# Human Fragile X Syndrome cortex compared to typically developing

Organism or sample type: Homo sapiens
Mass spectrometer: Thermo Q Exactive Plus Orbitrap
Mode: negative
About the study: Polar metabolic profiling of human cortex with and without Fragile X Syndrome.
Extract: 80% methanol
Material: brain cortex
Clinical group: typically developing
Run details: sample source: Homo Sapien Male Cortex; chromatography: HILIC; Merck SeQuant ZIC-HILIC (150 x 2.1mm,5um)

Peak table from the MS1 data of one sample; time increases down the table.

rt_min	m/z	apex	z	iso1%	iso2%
3.39	150.055	3.1e5	-	-	-
3.39	232.008	2.2e5	1	16	-
3.39	279.135	8.5e4	-	-	-
3.39	251.114	7.5e4	-	-	-
3.39	165.018	4.3e4	-	-	-
3.42	129.055	1.2e5	-	-	-
3.42	219.081	8.2e4	-	-	-
3.44	128.034	2.5e5	-	-	-
3.44	115.075	2.5e5	-	-	-
3.44	114.055	2.3e5	-	-	-
3.44	111.019	1.5e5	-	-	-
3.44	96.959	4.4e4	-	-	-
3.47	87.044	3.2e5	-	-	-
3.47	124.990	1.2e5	-	-	-
3.49	110.999	6.1e4	-	-	-
3.54	181.050	6.9e4	-	-	-
3.56	87.044	3.8e5	-	-	-
3.56	133.991	1.7e5	-	-	-
3.56	129.029	1.6e5	-	-	-
3.59	90.008	2.6e5	-	-	-
3.59	91.029	1.5e5	-	-	-
3.61	128.034	1.4e5	-	-	-
3.61	153.991	4.9e4	-	-	-
3.61	198.954	4.5e4	-	-	-
3.64	152.046	7.1e4	-	-	-
3.68	133.991	3.8e5	-	-	-
3.68	709.353	5.8e4	-	-	-
3.68	178.025	5.2e4	-	-	-
3.68	206.163	4.8e4	-	-	-
3.73	145.051	3.8e5	-	-	-
3.73	114.055	2.7e5	-	-	-
3.73	131.035	2.1e5	-	-	-
3.73	171.067	2.1e5	-	-	-
3.73	120.056	2.1e5	-	-	-
3.73	121.051	2.0e5	-	-	-
3.73	148.051	1.9e5	-	-	-
3.73	130.040	1.8e5	-	-	-
3.73	118.040	1.8e5	-	-	-
3.73	157.051	1.7e5	-	-	-
3.73	133.051	1.5e5	-	-	-
3.73	136.051	1.4e5	-	-	-
3.73	82.040	1.4e5	-	-	-
3.73	122.035	1.3e5	-	-	-
3.73	159.067	1.3e5	-	-	-
3.73	81.044	9.8e4	-	-	-
3.73	175.062	8.8e4	-	-	-
3.73	147.066	8.7e4	-	-	-
3.73	162.066	8.6e4	-	-	-
3.73	172.062	8.3e4	-	-	-
3.73	189.077	8.2e4	-	-	-
3.73	146.071	8.0e4	-	-	-
3.73	138.066	7.9e4	-	-	-
3.73	198.078	7.7e4	-	-	-
3.73	177.077	7.4e4	-	-	-
3.73	187.062	6.9e4	-	-	-
3.73	213.089	6.1e4	-	-	-
3.73	173.046	6.0e4	-	-	-
3.73	96.055	5.9e4	-	-	-
3.73	184.062	5.9e4	-	-	-
3.73	202.073	5.8e4	-	-	-
3.73	160.051	5.6e4	-	-	-
3.73	210.078	5.5e4	-	-	-
3.73	116.024	5.4e4	-	-	-
3.73	133.040	5.3e4	-	-	-
3.73	200.094	5.1e4	-	-	-
3.73	135.055	4.9e4	-	-	-
3.73	161.082	4.5e4	-	-	-
3.73	97.039	4.4e4	-	-	-
3.73	216.089	4.3e4	-	-	-
3.73	190.073	4.2e4	-	-	-
3.73	183.067	4.2e4	-	-	-
3.73	212.094	4.2e4	-	-	-
3.73	196.062	4.1e4	-	-	-
3.76	130.086	3.3e5	1	8	-
3.76	103.039	2.8e5	-	-	-
3.76	128.034	2.4e5	-	-	-
3.76	82.028	2.1e5	-	-	-
3.76	134.035	1.9e5	-	-	-
3.76	92.024	1.7e5	-	-	-
3.76	168.066	1.6e5	-	-	-
3.76	105.045	1.6e5	-	-	-
3.76	150.066	1.4e5	-	-	-
3.76	125.035	1.4e5	-	-	-
3.76	186.078	1.3e5	-	-	-
3.76	149.046	1.2e5	-	-	-
3.76	227.997	9.5e4	-	-	-
3.76	124.050	9.3e4	-	-	-
3.76	110.035	9.0e4	-	-	-
3.76	114.018	8.1e4	-	-	-
3.76	144.056	7.8e4	-	-	-
3.76	86.023	6.4e4	-	-	-
3.76	99.019	5.6e4	-	-	-
3.76	108.055	5.6e4	-	-	-
3.76	119.024	5.4e4	-	-	-
3.76	95.024	5.2e4	-	-	-
3.76	75.007	5.0e4	-	-	-
3.76	100.039	5.0e4	-	-	-
3.76	146.035	4.9e4	-	-	-
3.76	134.071	4.6e4	-	-	-
3.76	96.008	4.4e4	-	-	-
